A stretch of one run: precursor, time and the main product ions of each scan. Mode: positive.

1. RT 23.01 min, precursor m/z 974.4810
strong (>33%)	637.3994; 656.9238
medium (8-33%)	639.4745; 654.4299; 659.3596; 825.0112
weak (<8%)	327.2751; 350.3507; 581.2835; 640.6188; 655.3495; 680.3226; 879.0128; 958.0867

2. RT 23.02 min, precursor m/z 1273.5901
strong (>33%)	581.2411
medium (8-33%)	525.1777; 637.3035
weak (<8%)	337.0217; 393.0851

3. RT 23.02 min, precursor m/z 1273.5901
strong (>33%)	581.3328; 637.3870
medium (8-33%)	525.2677

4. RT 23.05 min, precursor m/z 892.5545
strong (>33%)	581.2411
medium (8-33%)	256.2628; 525.1780; 637.3033
weak (<8%)	393.0855

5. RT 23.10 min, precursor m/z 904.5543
strong (>33%)	581.2411
medium (8-33%)	525.1778; 637.3032
weak (<8%)	393.0851

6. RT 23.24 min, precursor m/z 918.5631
strong (>33%)	637.4358; 638.4396; 639.3815
weak (<8%)	280.2284; 281.2241; 582.3547; 583.3550

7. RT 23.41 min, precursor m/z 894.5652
strong (>33%)	581.2408; 582.2437; 583.2463; 638.3065; 639.3090
medium (8-33%)	256.2625; 257.2657; 493.1114; 526.1816; 527.1843; 637.3029; 659.2852
weak (<8%)	184.0719; 207.9969; 525.1755

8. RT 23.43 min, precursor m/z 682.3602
strong (>33%)	581.2405; 637.3024
medium (8-33%)	525.1775
weak (<8%)	393.0849

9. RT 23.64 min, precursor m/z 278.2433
strong (>33%)	278.2470
weak (<8%)	90.0382; 112.1249; 138.9925; 162.8990

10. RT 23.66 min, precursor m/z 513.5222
strong (>33%)	256.2627; 257.2658; 258.2690
weak (<8%)	99.0833; 131.0444; 164.9192; 204.0913; 205.8268; 264.9713; 312.2381; 350.1336; 351.7525; 360.8539

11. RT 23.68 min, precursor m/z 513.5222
strong (>33%)	256.2393; 257.2336; 258.2220
weak (<8%)	495.2872

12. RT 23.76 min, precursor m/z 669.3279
strong (>33%)	369.1818; 557.2045; 613.2668; 669.3296
medium (8-33%)	313.1194
weak (<8%)	181.0257; 245.0932; 283.1089

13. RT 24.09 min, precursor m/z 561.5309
strong (>33%)	306.2229; 501.5039; 503.4850; 543.4762; 544.4464
medium (8-33%)	256.2091; 289.2871; 341.3442; 361.4272; 390.3936; 443.3072; 457.3965; 461.3500; 476.4893; 477.2996; 502.5087; 515.6611; 517.5008

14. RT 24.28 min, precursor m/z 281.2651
strong (>33%)	246.2512; 264.2584
medium (8-33%)	245.2451; 263.2578
weak (<8%)	166.1555; 225.2295

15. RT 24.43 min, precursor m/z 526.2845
strong (>33%)	465.2333; 526.2855
medium (8-33%)	167.9791
weak (<8%)	184.0727; 470.1194; 483.2427

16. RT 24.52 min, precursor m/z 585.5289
strong (>33%)	526.4692; 527.3903; 549.8218; 567.3803; 568.4326
medium (8-33%)	283.2197; 284.2575; 304.1687; 354.2508; 441.3532; 448.4685; 486.3612; 494.4376; 501.0941; 504.2384; 525.4365; 528.3525; 529.2841

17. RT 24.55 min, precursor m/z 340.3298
strong (>33%)	267.2686; 312.3532; 322.3015
medium (8-33%)	172.0075; 186.0074; 200.0365; 228.1772; 256.0878; 280.3379; 284.2408; 291.3401; 295.2975; 298.3215; 309.3569; 323.3089
weak (<8%)	95.0588; 109.0737; 281.2662

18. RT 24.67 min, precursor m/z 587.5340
strong (>33%)	282.2448; 306.2295; 527.2572; 569.4612
medium (8-33%)	289.2744; 304.1180; 305.3797; 344.0311; 370.2685; 446.2428; 447.0031; 513.4343; 528.3538; 529.3752; 531.3849; 551.3854; 570.4380; 578.9182

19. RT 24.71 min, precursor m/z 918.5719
strong (>33%)	525.1777; 581.2407
medium (8-33%)	337.0225; 393.0850; 469.1158
weak (<8%)	147.1165; 239.0459; 637.3026

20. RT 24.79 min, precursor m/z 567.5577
strong (>33%)	283.3095; 284.2601; 285.2083; 507.4933; 549.5236
medium (8-33%)	282.2978; 286.2208; 321.1548; 351.1717; 395.3978; 426.7997; 493.3795; 495.4395; 509.1810; 511.3220; 531.3535; 535.3947; 550.5857

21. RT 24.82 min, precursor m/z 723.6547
strong (>33%)	301.2514
medium (8-33%)	184.0738; 301.7542; 344.1937; 694.3454
weak (<8%)	125.0021; 146.9819; 207.0860; 249.1286; 283.0579; 331.9222; 465.0412; 591.4014; 626.0394

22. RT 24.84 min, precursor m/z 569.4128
strong (>33%)	112.0153; 122.9969; 146.9991; 209.2620; 226.1432; 247.0503; 272.3350; 288.2853; 288.8906; 289.7768; 507.2530; 569.4135

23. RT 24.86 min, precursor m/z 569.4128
strong (>33%)	288.2674; 551.4117
medium (8-33%)	428.8344; 509.4212; 552.5616
weak (<8%)	285.2992; 311.3693; 439.4397; 467.5268; 481.4230; 495.4022; 511.5795; 533.5674

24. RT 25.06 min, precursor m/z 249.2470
strong (>33%)	135.0324; 136.0421; 137.0503; 149.0531; 150.0797; 151.1029; 164.1229; 165.1180; 178.1402; 179.1411; 192.2418; 193.1175
medium (8-33%)	95.1166; 121.0258; 122.0458; 123.1251; 163.1067; 206.1720

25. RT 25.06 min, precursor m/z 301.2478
strong (>33%)	301.2516
weak (<8%)	161.1178

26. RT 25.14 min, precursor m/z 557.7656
strong (>33%)	313.1835; 483.4077; 497.3720; 539.4412; 540.4016
medium (8-33%)	311.2713; 314.1737; 367.2312; 371.3668; 411.4686; 417.5045; 425.3946; 498.4573; 499.4395; 500.6893; 501.3365; 515.3985; 541.5139

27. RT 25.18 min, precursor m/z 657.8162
strong (>33%)	338.1828; 340.2520; 639.6519; 640.6646
medium (8-33%)	339.2508; 341.3926; 375.3766; 376.1631; 377.2455; 572.4088; 583.5430; 597.6602; 599.6808; 601.4080; 629.8448; 641.6458
weak (<8%)	517.5227; 600.6938

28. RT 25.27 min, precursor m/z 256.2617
strong (>33%)	220.1787; 238.1873; 239.1621
medium (8-33%)	88.0557; 102.0738; 196.0810; 219.2197; 221.2091
weak (<8%)	94.9918; 97.1334; 123.0645; 144.0967; 149.0956; 182.1156; 186.1599; 200.0135; 209.1610; 237.2939

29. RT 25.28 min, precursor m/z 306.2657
strong (>33%)	306.2625
medium (8-33%)	100.8969
weak (<8%)	149.1980; 271.2372

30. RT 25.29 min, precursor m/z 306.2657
strong (>33%)	271.2464; 289.2790
medium (8-33%)	288.3263
weak (<8%)	135.0645; 136.0483; 149.1662; 151.1208; 163.1769; 165.1055; 166.1274; 175.1213; 177.2058; 208.0053; 210.1998; 217.2022

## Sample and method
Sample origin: Homo sapiens
Instrument: LTQ Orbitrap Velos
Preparation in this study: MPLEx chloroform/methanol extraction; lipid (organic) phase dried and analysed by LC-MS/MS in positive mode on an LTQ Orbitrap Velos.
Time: 7 hours
Material: Calu-3 2B4 cells
Treatment: MERS-CoV delta16 mutant infection
Method: lipidomics, positive mode
Project: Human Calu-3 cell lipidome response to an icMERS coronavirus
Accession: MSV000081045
